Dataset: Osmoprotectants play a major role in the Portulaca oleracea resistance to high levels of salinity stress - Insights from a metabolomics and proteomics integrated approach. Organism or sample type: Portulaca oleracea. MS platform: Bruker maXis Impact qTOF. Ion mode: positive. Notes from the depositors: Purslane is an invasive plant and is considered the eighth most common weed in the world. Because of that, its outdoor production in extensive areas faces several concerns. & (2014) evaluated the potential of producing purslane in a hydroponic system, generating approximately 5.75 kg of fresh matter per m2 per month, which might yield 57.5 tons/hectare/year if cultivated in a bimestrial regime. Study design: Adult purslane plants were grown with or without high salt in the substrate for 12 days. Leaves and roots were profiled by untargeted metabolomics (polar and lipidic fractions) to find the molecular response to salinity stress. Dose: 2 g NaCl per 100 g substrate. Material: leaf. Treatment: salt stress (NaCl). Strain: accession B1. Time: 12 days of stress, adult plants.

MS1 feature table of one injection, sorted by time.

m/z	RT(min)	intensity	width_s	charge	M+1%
372.885	2.97	7.4e2	4	-	-
543.493	2.97	8.3e2	8	-	-
601.499	2.97	8.0e2	3	-	-
424.362	2.98	8.4e2	6	-	-
860.643	2.99	1.0e3	8	-	-
1222.992	3.01	7.3e2	4	-	-
1042.247	3.01	7.2e2	9	-	-
482.404	3.02	8.7e2	33	-	-
719.851	3.02	7.3e2	2	-	-
859.640	3.02	1.3e3	9	-	-
359.316	3.02	9.6e2	22	-	-
797.577	3.02	7.9e2	4	3	93
448.388	3.04	1.3e3	7	-	-
739.536	3.04	9.3e2	17	-	-
449.378	3.04	9.3e2	2	-	-
816.924	3.04	7.9e2	7	-	-
345.139	3.05	1.1e3	5	-	-
468.390	3.05	8.9e2	10	-	-
353.266	3.05	8.5e2	18	-	-
662.146	3.05	8.4e2	2	-	-
925.659	3.06	9.2e2	6	-	-
300.895	3.06	7.5e2	10	-	-
751.535	3.06	7.5e2	3	-	-
736.489	3.07	1.0e3	8	-	-
778.229	3.07	9.2e2	15	-	-
473.828	3.07	1.3e3	81	-	-
719.852	3.08	8.4e2	8	-	-
846.522	3.09	9.3e2	6	-	-
661.814	3.09	8.7e2	9	-	-
549.407	3.09	8.1e2	19	-	-
759.220	3.09	8.0e2	16	-	-
446.371	3.10	1.3e3	11	-	-
372.320	3.10	8.7e2	19	-	-
373.934	3.10	8.2e2	10	-	-
449.374	3.12	1.1e3	11	-	-
438.379	3.12	9.6e2	28	-	-
784.485	3.12	9.2e2	4	-	-
794.508	3.12	8.4e2	8	-	-
306.895	3.12	8.2e2	5	-	-
372.885	3.12	7.9e2	4	-	-
681.161	3.12	7.8e2	7	-	-
955.183	3.12	7.6e2	15	-	-
654.331	3.12	7.2e2	2	-	-
762.503	3.13	1.3e3	7	-	-
465.349	3.13	1.2e3	12	-	-
604.834	3.13	1.0e3	53	-	-
809.577	3.13	8.8e2	6	-	-
758.883	3.14	1.2e3	63	-	-
495.831	3.15	1.2e3	62	-	-
940.523	3.16	1.4e3	14	1	81
872.537	3.16	1.2e3	10	-	-
602.446	3.16	1.0e3	8	-	-
345.134	3.16	9.0e2	4	-	-
496.420	3.16	8.6e2	7	-	-
470.325	3.16	8.5e2	4	-	-
983.700	3.16	8.0e2	9	-	-
697.476	3.16	7.6e2	5	-	-
604.834	3.17	1.0e3	53	-	-
568.427	3.17	8.6e2	9	-	-
868.121	3.17	8.3e2	6	-	-
482.404	3.17	1.1e3	25	-	-
491.347	3.17	8.8e2	6	-	-
452.361	3.17	8.2e2	5	-	-
1521.969	3.18	1.1e3	19	-	-
792.509	3.18	1.1e3	9	-	-
777.897	3.18	8.4e2	7	-	-
452.395	3.18	7.4e2	8	-	-
405.372	3.19	1.5e3	18	-	-
981.590	3.19	1.2e3	7	1	95
491.476	3.20	1.5e3	8	-	-
700.842	3.21	1.2e3	10	-	-
331.922	3.21	9.0e2	19	-	-
436.275	3.21	8.2e2	5	-	-
954.680	3.22	9.1e2	9	-	-
1013.223	3.22	8.9e2	24	-	-
389.907	3.22	7.8e2	3	-	-
984.200	3.23	8.1e2	3	-	-
295.920	3.24	1.1e3	6	-	-
867.617	3.24	1.1e3	32	-	-
324.152	3.24	8.2e2	6	-	-
707.540	3.25	9.0e2	5	-	-
897.139	3.25	7.9e2	12	-	-
681.159	3.25	7.6e2	3	-	-
745.556	3.26	1.0e3	10	-	-
1222.990	3.26	9.2e2	17	-	-
430.911	3.26	8.6e2	5	-	-
372.884	3.26	7.9e2	19	-	-
747.605	3.27	1.3e3	14	-	-
821.585	3.27	1.0e3	13	-	-
438.378	3.27	8.0e2	7	-	-
959.963	3.27	7.8e2	16	-	-
617.512	3.28	1.4e3	8	-	-
618.515	3.28	9.2e2	3	-	-
720.188	3.28	7.3e2	12	-	-
983.705	3.29	7.6e2	4	-	-
299.873	3.30	1.2e3	22	-	-
406.329	3.30	8.8e2	4	-	-
308.193	3.31	9.6e2	10	-	-
706.537	3.32	1.4e3	9	-	-
481.365	3.32	1.4e3	9	-	-
719.853	3.32	1.1e3	4	-	-
577.518	3.32	8.9e2	19	-	-
315.156	3.32	8.9e2	15	-	-
913.661	3.32	8.8e2	3	-	-
509.847	3.32	8.1e2	5	-	-
954.682	3.32	8.0e2	4	-	-
868.118	3.32	7.8e2	2	-	-
424.363	3.33	8.9e2	7	-	-
663.452	3.35	1.1e3	61	-	-
415.271	3.35	9.0e2	4	-	-
778.231	3.35	8.9e2	7	-	-
1012.720	3.35	8.6e2	7	-	-
719.539	3.36	1.3e3	19	-	-
781.056	3.36	1.0e3	7	-	-
1041.746	3.36	7.8e2	5	-	-
393.292	3.37	1.0e3	5	-	-
701.510	3.37	7.6e2	3	-	-
388.254	3.37	1.2e3	17	-	-
397.271	3.37	8.4e2	9	-	-
490.860	3.38	1.2e3	71	-	-
353.266	3.38	9.8e2	16	-	-
430.910	3.38	9.8e2	4	-	-
371.228	3.38	8.6e2	3	-	-
897.141	3.39	8.8e2	2	-	-
306.893	3.39	8.2e2	17	-	-
768.572	3.40	1.5e3	7	1	59
438.377	3.40	9.0e2	6	-	-
720.187	3.40	8.4e2	4	-	-
509.848	3.41	1.1e3	8	-	-
372.319	3.41	8.7e2	21	-	-
810.079	3.41	7.8e2	4	-	-
579.533	3.42	1.1e3	8	-	-
362.864	3.42	8.7e2	6	-	-
551.631	3.42	7.6e2	6	-	-
839.098	3.43	9.2e2	6	-	-
954.684	3.43	8.0e2	3	2	89
489.806	3.44	1.5e3	4	-	-
468.388	3.44	9.4e2	7	-	-
925.659	3.44	8.6e2	17	-	-
359.316	3.44	8.0e2	5	-	-
433.330	3.44	7.3e2	8	-	-
550.627	3.46	1.4e3	11	-	-
354.284	3.46	8.0e2	12	-	-
836.271	3.46	7.4e2	9	-	-
470.367	3.47	8.0e2	5	-	-
438.347	3.47	1.4e3	9	-	-
485.338	3.47	1.2e3	7	-	-
635.455	3.47	1.1e3	4	-	-
308.193	3.47	1.0e3	7	-	-
371.227	3.48	8.2e2	5	-	-
771.572	3.49	1.1e3	11	-	-
431.351	3.50	1.1e3	9	-	-
681.493	3.50	9.5e2	26	-	-
324.152	3.50	8.6e2	17	-	-
443.409	3.51	8.2e2	6	-	-
481.364	3.51	7.5e2	5	-	-
465.390	3.52	1.3e3	8	-	-
810.080	3.52	1.2e3	8	-	-
430.910	3.52	1.0e3	7	-	-
440.870	3.52	1.0e3	9	-	-
739.507	3.52	1.5e3	8	-	-
760.485	3.52	1.3e3	8	-	-
299.873	3.52	9.6e2	19	-	-
378.900	3.52	9.4e2	4	-	-
739.202	3.52	7.9e2	7	-	-
290.183	3.53	7.4e2	4	-	-
373.933	3.54	8.4e2	30	-	-
635.461	3.55	1.5e3	7	-	-
438.378	3.55	1.2e3	74	-	-
797.527	3.55	1.2e3	7	-	-
652.441	3.55	1.1e3	8	-	-
839.095	3.55	9.1e2	5	-	-
340.259	3.55	7.8e2	4	-	-
836.610	3.55	7.6e2	4	-	-
362.865	3.56	7.7e2	3	-	-
759.219	3.56	1.2e3	32	-	-
868.121	3.58	8.8e2	21	-	-
897.139	3.59	1.0e3	6	-	-
549.405	3.59	8.5e2	17	-	-
764.517	3.59	8.4e2	9	-	-
917.527	3.61	1.3e3	11	-	-
955.182	3.61	8.1e2	8	-	-
495.831	3.61	9.6e2	15	-	-
345.138	3.62	9.7e2	5	-	-
824.617	3.63	8.3e2	7	-	-
808.572	3.63	7.4e2	9	-	-
836.271	3.63	7.3e2	5	-	-
809.577	3.64	1.0e3	32	-	-
453.782	3.64	7.2e2	8	-	-
330.175	3.64	7.2e2	2	-	-
794.524	3.65	1.4e3	10	1	53
867.617	3.65	9.0e2	4	-	-
308.193	3.65	8.0e2	9	-	-
797.245	3.65	7.7e2	11	-	-
623.030	3.65	7.2e2	10	-	-
942.540	3.66	1.3e3	19	-	-
431.241	3.66	1.1e3	58	-	-
654.330	3.66	7.4e2	4	-	-
371.227	3.67	1.1e3	21	-	-
983.605	3.67	1.0e3	7	1	66
